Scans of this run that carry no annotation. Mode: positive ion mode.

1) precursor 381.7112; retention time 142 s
mz,intensity
119.049,10
129.101,28
136.076,100
137.079,8
147.044,14
181.097,14
215.139,38
239.151,17
240.135,18
351.166,7

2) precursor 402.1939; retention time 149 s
mz,intensity
129.102,55
130.051,47
148.059,100
169.135,54
235.093,59
258.145,63
327.166,43
332.147,45
355.163,49
373.173,91

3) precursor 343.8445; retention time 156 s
mz,intensity
110.071,100
120.079,20
129.104,42
130.050,24
147.112,35
215.140,28
217.132,35
244.166,67
245.165,21
315.049,23

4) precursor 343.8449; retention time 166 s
mz,intensity
110.071,100
129.102,24
147.113,35
183.112,16
199.108,61
217.133,34
227.103,39
229.119,27
244.166,65
341.182,21

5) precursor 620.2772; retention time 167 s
mz,intensity
331.952,10
393.970,20
413.977,12
415.973,11
455.986,17
475.994,19
477.989,35
540.005,100
541.010,9
558.017,30

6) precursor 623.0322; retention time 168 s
mz,intensity
331.953,10
393.970,21
413.977,14
415.973,13
455.986,18
475.994,19
477.989,35
540.007,100
558.017,34
623.032,100

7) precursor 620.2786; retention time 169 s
mz,intensity
331.953,12
393.970,22
413.977,13
415.971,12
455.988,19
475.993,21
477.990,40
540.006,100
541.011,10
558.017,30

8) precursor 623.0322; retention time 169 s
mz,intensity
393.970,22
413.976,14
415.973,15
455.986,18
475.993,24
477.989,42
540.005,100
541.009,11
558.018,34
623.032,93

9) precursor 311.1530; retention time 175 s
mz,intensity
103.056,16
110.073,17
120.081,100
121.086,22
143.079,19
158.093,27
171.074,18
175.118,36
187.072,20
264.122,17

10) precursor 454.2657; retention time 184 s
mz,intensity
116.072,6
127.083,6
129.101,31
181.103,6
187.110,9
215.138,100
216.145,6
240.136,8
337.190,6
454.263,11

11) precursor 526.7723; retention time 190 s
mz,intensity
110.072,21
187.108,8
203.103,100
223.157,26
240.135,9
244.129,10
251.151,14
301.152,10
341.218,15
361.198,8

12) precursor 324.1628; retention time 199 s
mz,intensity
183.150,7
200.151,9
213.087,9
229.156,9
231.125,5
254.128,5
255.110,5
271.152,7
272.136,100
273.138,14

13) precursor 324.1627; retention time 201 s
mz,intensity
178.090,6
183.149,8
200.151,7
210.089,5
213.087,9
229.155,8
255.111,6
271.151,7
272.135,100
273.138,14

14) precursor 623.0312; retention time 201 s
mz,intensity
393.970,22
413.977,12
415.972,13
455.988,17
475.995,21
477.988,40
540.005,93
541.007,11
558.016,33
623.032,100

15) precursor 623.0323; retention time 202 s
mz,intensity
393.970,20
413.975,15
415.970,15
455.987,19
475.993,20
477.988,41
540.006,100
541.010,11
558.016,32
623.032,97

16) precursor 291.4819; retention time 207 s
mz,intensity
104.054,7
110.072,100
129.103,40
136.077,8
143.083,13
156.079,14
181.109,9
209.105,15
227.115,66
228.116,7

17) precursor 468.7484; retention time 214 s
mz,intensity
127.086,42
129.101,14
155.081,59
171.077,14
197.102,12
203.102,100
242.113,27
244.165,17
260.123,51
453.258,13

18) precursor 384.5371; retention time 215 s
mz,intensity
110.072,70
155.093,35
183.149,31
217.118,51
235.119,34
259.136,45
266.125,100
296.161,31
315.152,31
363.178,58

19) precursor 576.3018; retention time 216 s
mz,intensity
217.118,45
235.119,14
266.125,20
314.171,100
315.173,18
363.177,24
419.720,10
500.236,8
573.315,12
576.300,8

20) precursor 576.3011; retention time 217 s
mz,intensity
217.118,45
235.118,15
266.124,22
314.171,100
315.172,17
363.177,22
419.719,9
500.237,8
573.314,12
576.302,9

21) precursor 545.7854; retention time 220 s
mz,intensity
127.086,22
155.082,33
203.102,100
204.105,10
242.113,20
260.124,58
366.691,13
373.172,33
374.174,8
545.784,9

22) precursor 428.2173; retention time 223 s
mz,intensity
110.072,30
217.118,70
266.125,32
269.106,81
302.145,37
324.654,36
363.176,40
380.170,100
380.671,40
397.164,58

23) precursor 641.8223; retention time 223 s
mz,intensity
217.118,36
269.107,20
314.171,100
315.174,17
363.177,11
380.171,14
397.165,16
485.240,9
573.315,8
641.821,13

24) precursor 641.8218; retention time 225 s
mz,intensity
217.118,37
235.119,7
269.107,18
314.171,100
315.174,19
363.177,10
380.171,10
397.165,14
573.315,10
641.822,10

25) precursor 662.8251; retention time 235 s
mz,intensity
110.072,22
203.103,63
231.099,40
235.121,14
245.078,17
253.131,24
346.125,26
475.170,17
605.297,23
662.830,100

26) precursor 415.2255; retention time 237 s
mz,intensity
116.072,100
129.103,49
136.077,32
169.135,36
197.129,25
226.157,61
227.103,66
244.130,52
325.226,23
389.220,44

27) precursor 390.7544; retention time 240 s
mz,intensity
147.080,38
181.141,15
183.154,20
197.161,15
211.145,15
227.104,19
244.127,100
244.145,83
341.253,20
341.280,16

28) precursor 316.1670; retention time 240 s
mz,intensity
102.101,38
123.127,14
129.099,14
129.114,16
183.144,15
240.130,16
272.130,100
272.169,73
273.134,15
304.169,14

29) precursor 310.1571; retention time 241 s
mz,intensity
104.053,11
120.080,8
129.101,11
130.083,11
147.109,28
217.126,33
226.147,16
244.157,100
245.121,13
245.154,16

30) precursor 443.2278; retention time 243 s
mz,intensity
110.069,69
116.069,100
129.099,30
217.127,27
266.154,43
274.146,40
312.143,22
371.679,27
377.183,31
395.193,33

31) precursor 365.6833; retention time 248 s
mz,intensity
120.082,55
129.104,48
136.078,30
147.115,24
167.085,71
183.153,29
217.136,38
226.155,22
244.171,100
279.136,31

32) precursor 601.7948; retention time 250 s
mz,intensity
171.076,17
203.102,77
244.128,23
245.114,13
260.123,19
288.155,11
373.170,94
374.172,19
489.234,10
599.329,100

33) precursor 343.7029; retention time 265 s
mz,intensity
112.087,16
157.108,16
169.108,36
183.150,27
186.135,16
197.103,36
214.130,100
215.136,16
229.156,83
311.184,25

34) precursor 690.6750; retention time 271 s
mz,intensity
120.084,17
226.119,15
269.108,14
323.171,22
331.162,33
341.183,14
428.212,100
429.217,21
673.339,16
682.346,16

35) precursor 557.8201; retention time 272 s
mz,intensity
136.078,98
183.151,25
217.135,100
235.145,94
244.168,53
245.130,50
263.140,24
337.226,64
365.220,54
426.754,32

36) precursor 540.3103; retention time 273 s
mz,intensity
155.120,9
183.114,10
200.140,71
215.140,100
216.143,12
228.135,14
272.161,10
308.199,13
409.246,11
537.304,12

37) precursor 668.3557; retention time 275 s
mz,intensity
167.080,8
184.106,11
201.122,10
212.101,57
229.153,100
230.156,12
326.169,7
343.196,8
440.249,31
441.251,8

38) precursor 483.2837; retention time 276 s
mz,intensity
169.135,6
183.149,19
195.111,5
211.144,20
215.138,100
216.141,12
230.115,6
308.198,14
391.232,6
409.244,8

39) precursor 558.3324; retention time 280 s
mz,intensity
126.056,3
167.119,2
171.150,6
195.114,5
199.145,4
263.141,94
264.144,14
360.194,100
361.197,23
362.199,2

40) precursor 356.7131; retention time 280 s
mz,intensity
153.100,20
183.123,25
197.102,22
199.178,48
217.131,20
223.118,33
229.152,88
240.143,100
245.184,20
337.196,21

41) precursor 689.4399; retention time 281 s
mz,intensity
110.070,14
183.148,11
211.144,12
223.154,41
229.154,100
230.158,11
251.151,45
439.296,17
461.291,12
689.440,20

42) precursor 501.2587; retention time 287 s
mz,intensity
155.079,15
183.146,16
213.083,24
230.109,100
231.112,10
233.122,10
252.129,9
261.118,11
337.218,21
365.211,13

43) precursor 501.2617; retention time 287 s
mz,intensity
155.081,15
183.148,19
213.086,22
230.112,100
231.114,11
233.127,9
252.133,10
261.123,11
337.221,24
365.215,11

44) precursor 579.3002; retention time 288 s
mz,intensity
155.080,7
183.147,7
185.163,7
212.101,11
229.152,100
230.156,15
245.126,6
309.141,8
320.158,12
534.216,8

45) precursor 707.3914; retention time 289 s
mz,intensity
116.071,18
183.148,16
186.123,100
211.143,19
214.118,29
229.154,31
326.206,18
543.303,17
600.834,29
601.339,20

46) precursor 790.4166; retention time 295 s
mz,intensity
155.079,9
229.154,59
233.128,16
261.123,21
286.176,24
383.231,100
384.234,21
408.195,9
530.301,16
790.417,84

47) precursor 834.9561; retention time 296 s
mz,intensity
136.075,28
181.096,20
229.153,80
292.128,76
421.169,71
422.173,17
624.875,32
625.376,25
730.372,24
834.959,100

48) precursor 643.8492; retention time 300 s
mz,intensity
166.053,23
227.102,42
229.155,18
244.128,100
245.128,20
342.180,19
344.180,64
455.261,22
583.322,50
584.324,20

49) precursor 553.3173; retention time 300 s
mz,intensity
116.070,18
183.149,31
211.143,46
215.138,100
226.155,36
229.154,100
230.113,28
231.098,14
308.195,16
326.206,31

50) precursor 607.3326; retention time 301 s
mz,intensity
136.075,7
183.148,7
185.164,10
213.086,12
213.159,12
230.113,100
231.115,10
337.222,22
365.217,18
594.323,7

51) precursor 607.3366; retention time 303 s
mz,intensity
136.074,7
183.148,8
185.163,9
213.085,11
213.158,11
230.112,100
231.115,11
337.221,19
365.216,16
399.201,6

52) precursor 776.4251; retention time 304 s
mz,intensity
230.114,14
245.113,100
246.117,12
331.161,11
583.323,30
584.327,10
626.350,11
707.409,14
725.419,34
726.421,15

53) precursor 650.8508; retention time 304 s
mz,intensity
173.128,11
201.123,25
213.086,9
230.113,100
231.116,11
300.192,21
337.222,20
365.217,19
594.323,13
609.337,8

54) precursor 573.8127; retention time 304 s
mz,intensity
171.149,60
199.143,38
215.138,28
227.103,18
229.154,17
344.182,23
426.218,32
474.742,100
475.245,53
475.748,17

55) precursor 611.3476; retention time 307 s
mz,intensity
169.133,7
197.128,13
245.113,100
246.116,12
296.196,17
342.181,10
395.264,9
455.264,12
583.323,19
584.326,7

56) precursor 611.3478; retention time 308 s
mz,intensity
169.134,8
197.128,15
245.113,100
246.116,11
296.196,21
342.181,11
395.265,10
455.264,11
492.317,6
583.323,18

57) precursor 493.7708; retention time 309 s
mz,intensity
116.073,100
136.077,65
183.150,69
217.134,30
233.129,34
266.114,50
337.223,47
351.203,55
358.137,29
399.201,32

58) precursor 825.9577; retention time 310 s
mz,intensity
227.102,19
230.113,13
344.180,100
345.184,16
583.322,32
626.350,17
707.406,28
708.407,14
725.416,72
726.420,29

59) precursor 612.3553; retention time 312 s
mz,intensity
171.145,43
199.140,99
227.099,61
245.108,88
342.172,28
344.173,100
345.177,21
455.254,32
583.311,74
584.316,29

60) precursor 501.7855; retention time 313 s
mz,intensity
136.074,28
155.080,21
185.162,51
213.157,33
217.130,32
229.151,100
245.124,32
286.172,26
383.223,38
399.196,16

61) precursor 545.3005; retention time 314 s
mz,intensity
155.079,19
173.127,65
201.124,71
217.131,20
229.154,100
245.128,21
286.175,24
300.192,31
383.230,58
384.234,12

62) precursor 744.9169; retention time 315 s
mz,intensity
169.132,39
197.127,11
229.153,100
230.157,16
338.132,31
409.206,35
437.199,59
438.202,16
550.284,19
625.376,11

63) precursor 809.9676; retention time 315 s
mz,intensity
200.137,3
228.132,3
263.136,16
264.140,3
360.189,100
361.191,24
362.195,3
459.250,5
638.335,3
638.364,3

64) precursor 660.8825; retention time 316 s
mz,intensity
197.128,24
199.107,23
227.101,55
229.117,17
296.194,38
344.178,100
345.181,16
395.260,17
455.262,15
583.317,29

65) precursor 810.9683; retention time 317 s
mz,intensity
197.128,2
200.139,4
228.135,3
263.137,15
264.138,3
360.188,100
361.191,22
362.193,3
459.253,5
638.351,3

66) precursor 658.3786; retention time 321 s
mz,intensity
245.112,100
246.116,13
332.144,14
342.179,19
455.263,19
472.289,8
583.323,36
584.324,13
638.349,8
655.385,13

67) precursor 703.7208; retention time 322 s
mz,intensity
200.139,86
227.102,20
228.135,21
229.153,47
244.128,23
245.114,100
344.184,37
583.322,26
700.365,45
701.364,34

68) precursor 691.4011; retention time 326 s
mz,intensity
199.108,29
227.103,52
229.117,16
342.182,26
344.181,100
345.186,17
455.264,34
472.291,16
583.324,91
584.328,37

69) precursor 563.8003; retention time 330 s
mz,intensity
162.091,15
183.149,12
213.087,13
230.113,100
245.127,12
261.159,34
289.154,30
337.223,25
365.219,14
399.203,12

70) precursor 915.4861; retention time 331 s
mz,intensity
229.154,28
245.115,22
261.160,16
286.177,11
289.155,36
383.229,100
384.232,22
386.207,15
533.275,10
627.350,28

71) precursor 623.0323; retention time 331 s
mz,intensity
393.969,20
413.975,14
415.971,12
455.986,18
475.993,21
477.990,34
540.005,97
541.009,11
558.015,33
623.032,100

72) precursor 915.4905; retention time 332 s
mz,intensity
229.154,32
245.117,20
261.160,16
286.176,11
289.155,38
383.229,100
384.232,23
386.208,15
399.202,10
627.349,28

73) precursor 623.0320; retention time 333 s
mz,intensity
230.112,15
393.971,18
413.976,13
415.973,13
455.987,19
475.994,18
477.990,31
540.006,100
558.017,30
623.032,96

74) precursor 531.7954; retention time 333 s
mz,intensity
169.132,11
183.112,18
197.128,12
211.143,10
215.138,100
216.141,11
229.154,56
272.160,12
275.174,27
308.196,12

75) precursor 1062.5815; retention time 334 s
mz,intensity
215.141,27
409.246,27
519.295,23
537.301,32
638.350,100
639.355,35
848.449,35
849.449,20
852.484,96
853.484,56

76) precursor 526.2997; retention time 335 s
mz,intensity
187.109,10
215.139,16
217.133,11
229.154,100
230.158,20
245.115,33
267.135,22
342.181,13
455.267,12
522.301,12

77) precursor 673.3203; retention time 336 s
mz,intensity
147.076,18
183.149,4
226.116,8
227.104,7
229.154,5
244.128,100
245.131,16
267.133,26
268.136,4
670.401,5

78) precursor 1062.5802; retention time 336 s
mz,intensity
215.139,48
244.128,27
245.112,27
409.243,27
537.303,37
638.349,100
639.348,36
848.445,35
852.482,99
853.487,38

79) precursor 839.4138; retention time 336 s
mz,intensity
227.102,19
245.113,48
284.125,100
344.181,35
369.213,27
397.206,55
496.276,28
583.325,35
643.326,66
644.335,26

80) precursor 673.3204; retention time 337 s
mz,intensity
147.076,15
183.149,3
197.127,3
226.117,4
227.101,6
229.152,7
244.129,100
245.130,12
267.134,30
341.181,3

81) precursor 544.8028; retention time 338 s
mz,intensity
147.075,14
169.134,25
227.102,15
229.154,39
244.129,100
245.113,47
296.198,19
342.181,17
409.204,19
437.204,19

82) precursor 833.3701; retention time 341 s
mz,intensity
136.076,12
185.092,11
229.153,18
260.124,100
261.124,10
326.207,14
340.153,37
360.193,11
383.194,18
411.191,49

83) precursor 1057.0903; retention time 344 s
mz,intensity
245.112,100
246.113,10
373.170,14
411.187,6
574.245,6
583.323,30
584.326,15
827.430,41
828.431,16
829.427,7

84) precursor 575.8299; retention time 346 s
mz,intensity
197.164,57
199.107,44
225.157,30
227.100,58
229.117,21
229.153,100
342.181,50
344.180,80
455.261,39
472.289,18

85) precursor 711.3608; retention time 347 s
mz,intensity
229.153,16
278.150,11
323.171,21
331.162,27
391.234,9
428.214,100
429.217,22
599.315,13
673.337,22
698.384,17

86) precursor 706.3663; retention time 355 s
mz,intensity
230.113,100
231.116,10
312.156,10
337.222,23
365.217,23
383.226,22
411.222,40
412.225,9
594.320,16
609.338,13

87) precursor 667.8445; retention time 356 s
mz,intensity
195.114,8
229.155,30
244.129,56
296.162,8
341.181,100
342.185,23
383.227,24
391.236,10
526.271,9
599.323,10

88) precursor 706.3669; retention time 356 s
mz,intensity
213.087,9
230.113,100
231.117,9
337.223,16
365.218,18
383.227,21
411.223,31
574.286,9
594.320,15
609.340,11

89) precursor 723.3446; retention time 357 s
mz,intensity
212.102,27
229.154,100
230.159,12
289.104,14
360.138,12
439.291,21
440.249,27
441.253,8
534.218,16
720.360,7

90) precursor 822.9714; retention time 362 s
mz,intensity
215.139,4
226.157,4
245.116,4
254.152,5
263.140,16
264.141,4
360.192,100
361.197,19
459.260,6
638.354,5

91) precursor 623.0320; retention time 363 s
mz,intensity
393.971,20
413.976,13
415.971,13
455.987,20
475.994,20
477.989,36
540.005,95
541.009,11
558.014,30
623.031,100

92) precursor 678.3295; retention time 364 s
mz,intensity
120.079,56
167.081,31
183.149,66
197.127,38
212.103,100
229.156,71
244.131,56
422.238,29
427.220,28
534.221,52

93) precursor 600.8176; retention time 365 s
mz,intensity
211.144,23
229.154,68
245.129,16
247.119,25
275.115,21
286.175,20
312.155,17
383.229,100
384.231,24
411.225,32

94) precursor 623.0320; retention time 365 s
mz,intensity
393.971,21
413.977,13
415.975,14
455.988,21
475.994,20
477.989,37
540.005,97
541.011,12
558.017,33
623.033,100

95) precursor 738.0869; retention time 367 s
mz,intensity
199.109,19
226.154,61
227.102,40
254.150,31
342.180,18
344.181,100
345.183,18
583.323,49
584.324,29
638.348,18

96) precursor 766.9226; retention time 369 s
mz,intensity
227.102,34
344.180,100
381.213,34
409.207,79
410.211,27
508.276,95
509.278,29
583.321,76
584.324,24
607.345,33

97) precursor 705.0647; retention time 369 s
mz,intensity
226.155,28
245.113,100
246.115,12
254.149,16
342.181,14
455.267,14
472.292,8
583.324,29
584.324,11
638.349,13

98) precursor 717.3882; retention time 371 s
mz,intensity
169.134,13
245.113,100
246.117,12
381.213,20
409.207,41
455.265,13
508.277,42
583.324,43
584.325,14
607.346,16

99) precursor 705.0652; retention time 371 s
mz,intensity
226.155,32
244.128,13
245.113,100
246.118,12
254.150,16
342.182,12
455.264,14
583.326,29
584.329,10
638.349,15

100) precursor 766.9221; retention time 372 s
mz,intensity
169.133,33
227.104,35
244.128,37
344.182,75
409.209,68
508.279,100
509.283,32
583.327,58
584.327,32
607.347,43

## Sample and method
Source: Cutibacterium acnes
MS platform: maXis
Sample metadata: setting: anaerobic; treatment: monoculture; medium: BHI with XAD16; strain: KPA171202; material: culture XAD16 extract; extract: methanol-water (4:1); method: C18 reversed phase, maXis Q-TOF, ESI positive
Dataset: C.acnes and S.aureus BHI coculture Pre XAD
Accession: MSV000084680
